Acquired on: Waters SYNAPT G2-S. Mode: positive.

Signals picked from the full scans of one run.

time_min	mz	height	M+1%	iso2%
6.00	1101.893	1.1e5	-	-
6.00	1181.709	9.0e4	-	-
6.00	995.273	6.6e4	-	-
6.00	1181.532	6.5e4	98	-
6.00	1166.767	6.0e4	-	-
6.00	1112.671	5.4e4	-	-
6.00	1097.491	5.0e4	-	-
6.00	1169.823	4.5e4	-	-
6.00	982.175	4.4e4	-	-
6.00	1099.729	4.2e4	-	-
6.00	1168.895	3.9e4	-	-
6.00	1050.350	3.9e4	91	-
6.00	1050.572	3.5e4	-	-
6.00	1036.512	3.1e4	-	-
6.00	1038.967	2.5e4	-	-
6.00	1103.362	2.4e4	-	-
6.02	1169.517	9.1e4	-	-
6.02	1050.607	7.1e4	-	-
6.02	1112.608	5.3e4	-	-
6.02	1040.726	4.6e4	-	-
6.02	1112.191	4.5e4	-	-
6.02	1037.236	4.0e4	-	-
6.02	1182.083	3.9e4	-	-
6.02	984.541	3.0e4	-	-
6.02	1182.287	2.8e4	-	-
6.02	995.484	2.1e4	-	-
6.02	1056.228	2.1e4	-	-
6.02	1108.189	2.0e4	-	-
6.02	1038.731	1.9e4	-	-
6.02	1177.152	1.6e4	-	-
6.03	1112.253	8.1e4	-	-
6.03	1112.546	7.4e4	-	-
6.03	1170.704	6.9e4	-	-
6.03	1050.520	5.2e4	-	-
6.03	1099.307	4.6e4	-	-
6.03	1166.357	4.3e4	124	-
6.03	1112.494	4.3e4	-	-
6.03	1112.087	4.2e4	174	-
6.03	1181.451	3.5e4	159	-
6.03	1181.331	2.8e4	-	-
6.03	1166.094	2.7e4	-	-
6.03	1170.889	2.5e4	-	-
6.03	1171.382	1.7e4	-	-
6.03	1107.547	1.6e4	-	-
6.03	982.430	1.4e4	-	-
6.03	1050.963	1.2e4	-	-
6.05	1181.951	1.4e5	-	-
6.05	1181.588	6.7e4	-	-
6.05	1097.596	2.8e4	-	-
6.05	1107.199	2.6e4	-	-
6.05	1177.574	1.8e4	-	-
6.05	1188.098	1.2e4	-	-
6.07	995.334	4.3e4	-	-
6.07	995.397	2.6e4	-	-
6.07	1050.460	1.3e4	107	-
6.07	1107.487	1.2e4	-	-
6.07	1123.799	1.1e4	-	-
6.10	1169.479	4.3e4	-	-
6.10	1100.533	2.8e4	-	-
6.10	1101.783	2.1e4	-	-
6.10	1039.517	1.5e4	-	-
6.10	1037.012	1.5e4	-	-
6.10	1039.617	1.4e4	-	-
6.10	1036.795	1.1e4	-	-
6.12	1166.134	3.4e4	-	-
6.12	1181.506	2.7e4	131	-
6.12	1169.322	2.3e4	-	-
6.12	1100.470	1.7e4	-	-
6.12	1040.568	1.2e4	-	-
6.15	1112.082	2.1e4	-	-
6.15	1097.654	1.3e4	-	-
6.15	1097.719	9.6e3	-	-
6.17	1169.571	1.7e4	50	-
6.17	985.656	1.6e4	-	-
6.17	985.852	1.0e4	-	-
6.17	985.481	9.8e3	-	-
6.23	1040.669	2.1e4	-	-
6.23	1169.507	2.0e4	73	-
6.23	1181.524	1.8e4	-	-
6.23	1170.327	1.7e4	-	-
6.23	984.743	1.7e4	34	-
6.23	1168.884	1.1e4	-	-
6.23	982.273	9.6e3	-	-
6.25	936.314	9.4e3	-	-
6.27	218.154	8.6e4	-	-
6.27	1040.261	1.3e4	-	-
6.27	1036.957	1.3e4	-	-
6.27	1040.516	9.6e3	-	-
6.27	1040.124	9.4e3	191	-
6.30	1100.651	2.6e4	37	-
6.30	1097.719	2.0e4	-	-
6.30	1112.258	1.4e4	-	-
6.30	1100.478	1.4e4	-	-
6.30	1097.953	1.2e4	-	-
6.30	1097.430	1.0e4	-	-
6.30	1101.308	9.9e3	-	-
6.30	1100.893	9.8e3	-	-
6.32	1181.829	2.0e4	-	-
6.32	1166.704	1.5e4	-	-
6.32	1169.323	1.4e4	-	-
